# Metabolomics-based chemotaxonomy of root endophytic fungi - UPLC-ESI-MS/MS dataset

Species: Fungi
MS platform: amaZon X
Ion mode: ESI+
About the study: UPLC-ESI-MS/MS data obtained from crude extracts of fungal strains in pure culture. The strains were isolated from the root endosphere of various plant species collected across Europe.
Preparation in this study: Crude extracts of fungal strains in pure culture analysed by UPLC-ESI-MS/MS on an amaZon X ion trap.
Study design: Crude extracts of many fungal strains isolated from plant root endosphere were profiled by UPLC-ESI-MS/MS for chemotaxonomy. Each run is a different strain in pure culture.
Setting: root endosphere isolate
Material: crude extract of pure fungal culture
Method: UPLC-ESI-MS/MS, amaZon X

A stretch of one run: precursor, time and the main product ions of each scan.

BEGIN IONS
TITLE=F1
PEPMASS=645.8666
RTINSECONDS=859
391.146 100
475.230 90
489.206 78
571.330 68
589.286 68
580.311 66
586.389 63
585.268 59
612.448 55
335.063 54
399.272 50
626.265 46
575.498 40
563.268 39
433.012 39
282.959 38
476.147 36
617.397 36
629.312 36
458.913 35
347.052 35
600.273 33
END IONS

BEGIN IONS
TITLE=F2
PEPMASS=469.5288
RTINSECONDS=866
388.886 100
404.378 95
392.935 56
384.147 52
202.147 45
391.064 41
312.209 30
283.034 29
271.009 28
199.084 26
324.959 26
314.364 13
313.271 12
452.240 12
154.928 9
394.990 8
451.330 4
END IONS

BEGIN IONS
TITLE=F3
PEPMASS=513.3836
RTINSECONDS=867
443.181 100
327.023 86
386.930 75
387.863 64
389.935 58
495.161 45
494.492 41
328.943 40
474.223 37
283.147 36
229.033 36
444.212 35
497.024 29
321.085 29
256.017 28
451.429 26
477.209 26
391.774 26
442.116 24
454.179 23
388.922 22
239.928 21
END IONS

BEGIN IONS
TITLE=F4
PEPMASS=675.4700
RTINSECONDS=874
541.227 100
389.029 95
418.997 61
657.408 44
542.252 25
669.447 25
645.441 24
515.249 24
658.360 23
501.225 19
512.021 19
284.937 17
389.998 17
391.026 15
670.441 12
420.035 10
655.412 6
591.183 4
653.002 4
519.141 4
543.244 4
436.892 4
END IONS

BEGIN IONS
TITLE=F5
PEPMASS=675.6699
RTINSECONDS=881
389.005 100
512.046 85
541.238 62
418.921 55
658.377 39
593.394 38
542.241 37
656.295 35
627.432 33
426.928 33
392.051 32
417.045 32
419.947 27
460.124 25
335.023 25
645.518 21
659.522 20
590.961 19
594.188 18
231.991 18
656.574 18
615.348 17
END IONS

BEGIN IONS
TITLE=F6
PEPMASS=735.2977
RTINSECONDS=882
653.357 100
501.215 63
519.271 53
716.410 44
654.304 42
717.464 24
385.110 23
502.215 21
716.015 16
718.452 15
520.205 13
673.442 12
475.208 12
716.916 12
652.899 10
533.218 8
517.215 8
671.175 8
733.505 8
732.580 7
521.995 6
656.274 6
END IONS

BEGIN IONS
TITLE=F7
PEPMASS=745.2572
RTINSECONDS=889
663.420 100
675.370 43
664.385 42
676.404 18
607.336 14
665.481 12
608.369 5
END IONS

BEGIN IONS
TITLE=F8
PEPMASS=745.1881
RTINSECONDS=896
663.418 100
664.494 46
607.308 19
608.282 13
665.354 6
662.690 4
664.989 4
666.541 2
551.209 2
END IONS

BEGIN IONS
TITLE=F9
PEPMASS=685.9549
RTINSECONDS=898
683.452 100
615.382 71
623.120 56
419.990 42
669.367 40
631.335 37
460.835 33
496.459 30
445.147 27
562.334 27
558.243 25
435.304 24
415.147 22
666.646 21
294.115 20
681.616 18
603.524 15
585.303 13
497.116 12
601.489 11
665.399 9
429.053 9
END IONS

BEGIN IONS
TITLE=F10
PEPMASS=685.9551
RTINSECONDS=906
615.406 100
616.467 56
683.380 29
515.283 21
617.428 14
426.179 13
332.990 12
641.553 10
657.678 10
598.241 10
604.457 10
601.616 9
387.116 9
625.380 8
393.177 7
377.084 7
521.147 7
383.959 7
485.216 7
431.042 6
534.178 6
547.272 6
END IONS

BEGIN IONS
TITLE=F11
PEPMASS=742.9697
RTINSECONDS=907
663.439 100
607.339 19
664.420 17
608.306 3
551.273 3
END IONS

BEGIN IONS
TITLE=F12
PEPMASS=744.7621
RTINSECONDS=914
663.398 100
664.390 35
665.411 11
607.303 11
608.358 7
609.381 2
741.525 2
END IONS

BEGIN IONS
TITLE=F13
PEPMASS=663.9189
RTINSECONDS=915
607.338 100
551.204 71
608.315 28
495.132 21
552.220 21
496.125 12
661.327 5
580.104 5
544.346 4
581.253 4
501.320 4
578.628 3
337.053 2
321.044 2
406.834 2
380.031 2
281.241 2
562.387 2
605.961 2
538.369 2
END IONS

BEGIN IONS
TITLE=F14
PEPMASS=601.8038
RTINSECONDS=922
349.013 100
350.004 17
459.146 15
545.302 8
599.383 7
483.232 4
460.239 4
471.263 3
533.395 2
317.051 2
END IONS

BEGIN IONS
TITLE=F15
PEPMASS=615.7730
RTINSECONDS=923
433.154 100
415.030 44
359.126 39
613.270 30
579.428 21
458.241 19
595.299 16
597.117 16
326.973 15
365.303 13
532.109 13
170.990 12
436.091 12
453.303 11
531.227 10
598.343 10
435.171 10
553.347 10
419.365 10
597.376 10
589.339 9
303.198 9
END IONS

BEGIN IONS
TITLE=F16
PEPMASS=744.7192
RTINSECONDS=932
663.383 100
664.375 30
608.334 14
665.396 10
742.560 8
607.340 7
609.285 7
517.366 5
361.084 4
604.517 4
662.680 4
463.086 4
459.178 4
495.117 4
354.023 4
605.428 3
462.116 3
526.366 3
303.772 3
464.116 3
725.429 3
699.272 3
END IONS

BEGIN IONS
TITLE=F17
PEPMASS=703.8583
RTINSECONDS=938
569.289 100
388.968 59
419.015 53
503.077 41
418.806 29
284.836 23
453.137 22
685.542 20
446.076 19
322.053 18
420.003 17
318.978 17
701.290 15
685.053 15
673.408 14
277.084 14
685.303 14
615.271 12
390.014 12
575.409 12
570.216 12
308.897 11
END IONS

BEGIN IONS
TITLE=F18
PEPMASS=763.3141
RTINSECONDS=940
682.419 100
530.316 75
529.145 49
547.213 48
681.387 33
549.056 22
548.257 21
414.078 20
548.077 17
664.243 17
761.209 14
585.272 13
545.242 13
633.274 11
627.648 11
703.431 9
413.132 9
415.168 9
547.539 8
683.493 8
278.929 8
548.457 8
END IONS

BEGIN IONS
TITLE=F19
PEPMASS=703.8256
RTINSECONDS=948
621.300 100
418.999 54
701.333 43
412.959 42
569.323 32
430.151 30
699.463 29
622.221 27
417.132 26
421.209 25
543.354 24
517.222 23
571.272 23
634.430 23
620.128 22
702.304 21
603.357 21
577.178 21
701.638 19
673.430 19
431.147 18
687.397 18
END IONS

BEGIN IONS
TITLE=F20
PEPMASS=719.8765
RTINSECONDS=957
550.657 100
565.179 93
553.210 78
519.303 73
635.182 70
508.116 63
517.303 61
425.176 61
717.366 61
292.178 59
674.678 58
717.621 56
445.210 56
489.053 55
464.118 53
660.491 52
434.896 52
651.272 51
524.178 50
465.053 50
497.147 48
491.273 48
END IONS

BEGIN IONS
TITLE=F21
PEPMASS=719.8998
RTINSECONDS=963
673.405 100
614.272 91
511.397 89
463.192 87
465.178 75
674.522 71
489.367 70
638.116 63
551.741 59
422.035 58
639.815 51
556.399 49
294.928 49
576.210 47
443.053 46
281.084 42
397.071 37
637.366 37
311.178 35
673.494 32
591.396 31
365.959 29
END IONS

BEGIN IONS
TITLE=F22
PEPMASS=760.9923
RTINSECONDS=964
681.445 100
682.431 40
561.129 10
758.566 5
545.167 4
759.397 3
562.284 3
673.458 2
251.068 2
592.743 2
664.212 2
671.501 2
680.341 2
END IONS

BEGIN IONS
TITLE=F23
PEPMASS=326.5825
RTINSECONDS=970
186.080 100
187.116 23
184.084 8
END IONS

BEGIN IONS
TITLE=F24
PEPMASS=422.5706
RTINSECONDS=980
336.141 100
337.108 43
133.958 16
350.118 15
322.188 13
365.203 7
148.103 7
296.272 6
162.016 6
323.014 6
176.993 5
176.111 4
351.175 4
364.059 3
377.102 3
132.959 3
366.053 3
131.928 3
309.178 3
404.991 2
198.928 2
143.986 2
END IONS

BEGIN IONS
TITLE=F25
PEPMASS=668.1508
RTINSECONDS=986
586.370 100
587.394 35
588.355 10
530.178 3
END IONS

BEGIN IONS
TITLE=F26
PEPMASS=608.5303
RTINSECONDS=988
226.962 100
525.234 98
327.117 89
272.022 83
427.212 68
590.515 60
606.546 54
525.041 52
591.215 45
467.147 43
606.051 38
546.396 37
591.025 36
400.084 36
495.272 36
481.115 33
394.022 33
400.866 31
303.147 30
534.150 29
474.996 28
577.990 27
END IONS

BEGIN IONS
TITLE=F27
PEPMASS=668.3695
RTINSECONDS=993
587.388 100
586.364 25
588.373 20
530.313 9
601.442 7
283.209 6
312.898 6
597.194 5
589.437 5
606.148 5
599.400 5
447.022 5
583.835 5
531.116 4
600.467 4
634.209 4
503.272 4
452.240 4
532.280 4
330.959 3
331.897 3
404.896 3
END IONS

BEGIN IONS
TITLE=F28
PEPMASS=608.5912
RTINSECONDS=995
551.153 100
226.803 100
606.496 86
405.053 82
433.148 82
565.522 81
605.772 72
463.136 65
326.023 56
498.147 56
509.553 52
494.994 51
228.772 50
434.028 47
566.459 45
468.089 43
525.177 40
546.272 35
541.397 34
589.435 34
324.929 33
354.054 32
END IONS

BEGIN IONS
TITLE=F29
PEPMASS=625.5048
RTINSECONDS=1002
270.992 100
605.297 88
561.313 86
494.334 79
510.928 75
185.926 67
375.064 64
374.870 63
553.173 54
540.998 53
513.137 53
286.978 48
283.237 45
367.098 40
556.866 36
353.240 34
258.991 33
623.286 32
607.189 31
312.240 31
407.929 30
534.303 30
END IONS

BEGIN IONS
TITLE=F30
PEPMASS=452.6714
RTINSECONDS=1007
312.244 100
184.205 20
313.366 14
172.165 10
434.968 8
256.085 7
310.093 5
324.991 3
423.772 3
185.116 3
133.147 3
317.053 2
311.273 2
END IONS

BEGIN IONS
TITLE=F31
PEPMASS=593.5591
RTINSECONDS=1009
481.110 100
574.152 97
374.974 92
509.088 85
269.084 82
591.504 76
511.956 74
420.983 64
574.446 56
168.990 50
465.308 40
381.022 40
533.272 37
465.025 37
421.112 37
561.397 35
531.272 30
258.992 30
507.273 30
529.084 28
573.647 28
476.085 27
END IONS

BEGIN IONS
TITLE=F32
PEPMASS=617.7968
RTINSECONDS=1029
553.328 100
536.102 94
362.147 77
534.000 76
438.171 56
456.178 52
561.428 51
600.375 51
535.775 50
520.389 50
339.116 48
534.686 46
361.167 45
499.240 44
534.451 42
594.491 38
367.740 37
313.115 35
600.652 34
541.084 33
335.146 32
355.053 31
END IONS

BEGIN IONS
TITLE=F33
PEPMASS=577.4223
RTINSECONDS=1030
575.273 100
558.513 91
559.133 68
258.959 62
175.084 53
517.396 53
559.654 51
447.022 48
559.311 45
494.602 41
520.252 41
439.115 39
404.960 37
265.032 36
535.006 30
276.993 30
516.627 29
325.053 29
296.241 29
319.084 29
219.053 27
373.990 27
END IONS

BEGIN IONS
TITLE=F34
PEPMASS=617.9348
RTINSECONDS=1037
339.157 100
527.835 96
347.022 82
568.304 70
425.897 68
361.996 65
335.056 65
361.051 63
380.845 61
540.241 56
448.803 51
414.959 46
600.209 40
536.522 39
572.525 38
575.116 38
576.500 38
533.522 37
535.241 36
535.079 33
300.210 32
535.591 31
END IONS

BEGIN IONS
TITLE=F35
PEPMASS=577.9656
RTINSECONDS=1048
559.087 100
314.122 79
496.679 77
495.582 63
483.272 57
487.553 53
534.222 45
539.084 43
558.497 43
563.459 39
265.272 34
246.928 33
555.615 28
384.991 28
332.865 25
513.178 25
257.240 24
182.115 24
295.084 24
536.099 24
533.459 22
506.239 20
END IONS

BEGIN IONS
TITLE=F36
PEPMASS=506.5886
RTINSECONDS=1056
268.251 100
342.068 19
424.088 13
213.086 10
470.835 8
423.886 8
269.281 8
262.803 7
380.072 7
238.866 6
170.053 5
339.994 5
239.153 5
377.928 5
269.016 3
266.147 3
408.334 3
226.209 3
348.928 3
241.864 3
422.428 3
380.926 2
END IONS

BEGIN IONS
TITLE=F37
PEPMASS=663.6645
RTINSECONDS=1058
551.240 100
607.315 73
552.232 46
608.375 39
495.075 29
496.136 16
618.095 15
561.012 15
493.368 13
527.055 13
484.928 13
634.459 12
644.366 10
580.053 10
578.988 10
626.276 9
594.959 9
521.022 8
549.054 8
543.210 7
575.709 6
661.493 6
END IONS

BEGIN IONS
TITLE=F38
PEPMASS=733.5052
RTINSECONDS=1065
421.140 100
691.901 96
590.115 85
591.114 58
691.188 40
692.168 29
631.152 28
573.070 23
295.062 22
716.111 21
650.286 18
670.175 17
711.277 14
690.594 14
690.846 14
632.797 13
632.288 12
630.893 12
592.084 12
683.274 12
715.332 11
438.231 11
END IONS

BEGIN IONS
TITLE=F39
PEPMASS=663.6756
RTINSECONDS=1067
551.204 100
607.321 79
608.348 51
495.127 46
647.488 24
552.198 18
195.992 16
528.084 11
336.873 11
264.959 11
627.247 10
397.047 10
602.585 9
403.459 9
340.965 9
605.679 8
496.023 8
620.272 8
496.148 6
496.437 6
604.963 6
607.992 6
END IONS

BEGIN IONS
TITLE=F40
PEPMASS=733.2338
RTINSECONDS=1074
590.121 100
421.169 52
591.049 31
691.811 28
632.007 25
438.147 25
631.112 25
691.194 23
692.060 19
562.146 17
691.432 16
669.241 16
650.755 15
420.071 15
650.149 14
570.123 12
622.050 11
690.622 11
492.144 11
573.187 10
439.100 9
631.543 9
END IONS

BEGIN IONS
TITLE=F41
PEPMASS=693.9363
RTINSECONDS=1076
421.131 100
269.068 73
335.980 47
422.162 44
294.933 41
632.192 40
295.895 36
668.032 32
429.996 24
682.821 24
439.274 23
488.085 23
651.086 22
648.492 21
357.711 20
602.991 20
682.132 20
638.522 19
590.913 19
632.904 18
334.010 18
223.974 16
END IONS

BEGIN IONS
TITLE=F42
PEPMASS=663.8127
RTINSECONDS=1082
551.214 100
607.337 73
608.286 41
495.136 22
552.153 20
496.150 14
494.967 12
647.519 11
311.803 10
208.117 9
644.289 9
603.960 8
334.211 8
579.587 8
608.655 8
565.245 8
347.272 6
645.835 5
334.875 5
635.210 5
604.370 5
601.991 5
END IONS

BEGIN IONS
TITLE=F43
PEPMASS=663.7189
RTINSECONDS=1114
551.273 100
607.312 86
495.135 45
608.352 23
623.655 18
496.194 18
333.962 14
238.053 12
622.240 11
551.992 10
617.991 10
445.928 10
632.990 10
591.301 8
606.085 8
490.929 7
552.218 7
438.304 6
606.867 5
416.959 5
197.897 5
544.521 5
END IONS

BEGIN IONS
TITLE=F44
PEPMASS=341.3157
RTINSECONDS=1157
123.067 100
109.052 80
192.930 30
211.146 27
129.146 19
121.074 16
107.020 14
265.178 11
137.083 10
215.021 10
285.048 5
END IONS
